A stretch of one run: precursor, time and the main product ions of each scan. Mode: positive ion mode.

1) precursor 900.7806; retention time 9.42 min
mass/charge,height
277.2168,7
589.5155,20
601.4860,17
603.4966,16
613.4802,18
615.4952,16
865.7283,6
883.7394,100

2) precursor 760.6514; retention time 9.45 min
mass/charge,height
74.0983,38
88.1143,9
97.0774,10
161.1341,7
184.0747,100
332.2260,6
369.3523,28
397.3832,26
398.3831,59
399.3887,38
700.5585,29
725.5849,23
725.6159,21
743.6058,19

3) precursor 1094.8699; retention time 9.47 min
mass/charge,height
319.2262,33
369.3506,53
687.5673,100
704.5928,17
1094.8745,29

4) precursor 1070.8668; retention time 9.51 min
mass/charge,height
277.2170,7
295.2274,38
369.3515,50
663.5701,100
680.5942,12
1070.8663,26

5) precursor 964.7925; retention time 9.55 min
mass/charge,height
309.2235,2
601.5138,6
603.5293,26
625.5150,3
627.5326,4
645.4838,2
663.4979,3
665.5090,11
667.5253,3
929.7523,34
947.7639,43
964.7852,100

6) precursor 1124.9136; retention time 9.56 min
mass/charge,height
303.2335,3
391.2848,4
395.3650,4
397.3817,44
575.4984,9
589.4833,2
613.4803,4
699.6045,27
734.6435,24
745.5891,3
832.6593,7
869.7118,4
899.7074,2
1124.9023,100

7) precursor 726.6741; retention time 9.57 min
mass/charge,height
88.1132,100
311.2221,7
312.2249,7
369.3503,9
370.3481,9
383.3668,19
397.3793,30
398.3854,40
399.3898,32
467.4115,9
481.4231,14
495.4484,6
509.4623,10
709.6173,8

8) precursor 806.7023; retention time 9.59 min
mass/charge,height
88.1137,4
89.1167,1
100.1133,1
102.1283,14
184.0733,4
369.3516,4
370.3499,1
397.3761,1
789.6531,1
806.6967,100

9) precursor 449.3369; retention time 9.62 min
mass/charge,height
59.0629,87
102.1298,5
449.3341,100

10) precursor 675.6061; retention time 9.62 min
mass/charge,height
265.2150,1
279.2311,5
305.2505,2
359.2959,2
360.3505,4
367.3390,1
368.3408,1
369.3464,1
371.3697,1
395.3685,3
397.3814,10
439.3520,1
640.6236,21
675.6006,100

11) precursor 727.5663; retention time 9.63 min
mass/charge,height
88.1128,4
245.1187,5
359.2187,4
369.3560,3
482.4249,4
521.3876,4
559.4108,10
561.4291,7
573.4330,9
575.4382,4
575.4619,4
599.4521,11
613.4564,13
727.5714,100

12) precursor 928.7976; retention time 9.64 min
mass/charge,height
277.2142,7
369.3519,7
591.5305,22
611.5078,6
613.4851,10
615.5010,17
617.5482,17
623.5002,5
629.5093,20
631.5183,8
655.5189,10
879.7447,6
893.7582,44
911.7655,100

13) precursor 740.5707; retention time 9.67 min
mass/charge,height
369.3509,100
694.5562,13
740.5701,67

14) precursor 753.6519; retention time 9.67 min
mass/charge,height
88.1134,100
89.1169,15
241.0835,13
297.1484,15
298.1538,12
353.2108,12
354.2163,15
512.3776,10
568.4350,19
568.4578,9
623.5066,16
624.5051,74
680.5657,39
693.5565,20

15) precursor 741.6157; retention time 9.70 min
mass/charge,height
369.3511,64
370.3526,100
496.4407,5
695.5633,18

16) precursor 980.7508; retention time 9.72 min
mass/charge,height
291.2321,8
655.4865,11
963.7245,100

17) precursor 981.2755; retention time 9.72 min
mass/charge,height
281.0487,6
291.2320,13
355.0712,7
429.0860,9
430.0835,6
655.4875,12
656.4871,11
963.7190,64
963.7695,4
964.7235,100
981.2759,73

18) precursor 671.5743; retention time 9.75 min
mass/charge,height
161.1322,5
303.2311,7
367.3369,19
369.3503,75
370.3496,4
671.5690,100

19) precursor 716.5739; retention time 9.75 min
mass/charge,height
319.2228,8
320.2316,7
369.3498,94
397.3834,32
398.3848,35
670.5513,12
716.5830,100

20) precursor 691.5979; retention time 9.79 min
mass/charge,height
277.2145,13
295.2264,29
369.3503,8
370.3525,5
397.3801,100
691.5925,82

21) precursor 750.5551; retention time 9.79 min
mass/charge,height
59.0629,12
88.1131,90
243.2087,4
369.3522,14
370.3541,14
371.3574,7
397.3825,49
673.5770,4
677.5447,5
715.6605,8
733.6108,6
748.1972,4
750.5558,100

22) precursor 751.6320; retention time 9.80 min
mass/charge,height
59.0625,13
88.1128,100
89.1167,12
367.3286,6
369.3483,7
370.3558,6
383.1615,9
397.3784,21
398.3862,28
454.4181,4
716.6650,16
734.6160,18

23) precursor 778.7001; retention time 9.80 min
mass/charge,height
88.1129,13
221.0463,2
237.0427,2
473.3293,3
479.4076,3
491.3355,3
505.4216,3
507.4417,3
521.4570,2
577.5146,3
743.6148,23
761.6298,7
776.2186,2
778.6966,100

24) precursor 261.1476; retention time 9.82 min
mass/charge,height
98.9768,100
99.9821,37
140.0081,11
141.0073,28
159.0021,45
159.0440,12
159.9985,33
160.0396,8
177.0064,12
178.0133,21
201.0236,13

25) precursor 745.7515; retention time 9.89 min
mass/charge,height
59.0633,8
88.1138,21
184.0744,4
341.2113,14
369.3544,28
370.3494,17
383.3655,10
384.3735,9
397.3838,5
398.3883,4
687.5530,17
709.5488,93
727.6970,5
745.7462,100

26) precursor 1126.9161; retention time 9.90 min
mass/charge,height
166.0993,4
491.3687,3
493.3879,2
577.5163,20
589.4798,8
605.4775,2
615.4922,12
631.4918,2
747.6087,9
853.7214,2
871.7281,12
979.7542,2
1035.8213,4
1126.9122,100

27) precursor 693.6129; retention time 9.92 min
mass/charge,height
135.1178,5
179.1429,9
247.2353,4
277.2128,24
295.2294,20
369.3524,19
383.3297,22
397.3733,20
411.3411,4
416.3267,10
676.5519,18
676.6025,4
676.6859,14
693.6099,100

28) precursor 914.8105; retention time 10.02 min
mass/charge,height
88.1132,11
577.5140,1
601.5162,6
603.5293,29
615.4986,2
879.7361,2
897.7460,6
914.8003,100

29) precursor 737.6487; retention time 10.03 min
mass/charge,height
59.0637,7
365.3284,5
369.3504,24
369.3687,6
370.3525,21
398.3993,11
399.3843,13
432.2712,14
579.5402,10
640.5235,5
702.5915,10
719.7254,5
719.7565,5
737.6525,100

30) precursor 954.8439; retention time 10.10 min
mass/charge,height
102.1289,19
369.3526,2
650.5784,1
936.7512,1
937.7461,4
954.8340,100

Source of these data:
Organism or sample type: Rattus norvegicus
Time: 52 weeks of diet
Method: reversed phase LC-QTOF
Material: plasma
Treatment: ad libitum feeding
Genotype: low capacity runner
Feeding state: Fast
Title: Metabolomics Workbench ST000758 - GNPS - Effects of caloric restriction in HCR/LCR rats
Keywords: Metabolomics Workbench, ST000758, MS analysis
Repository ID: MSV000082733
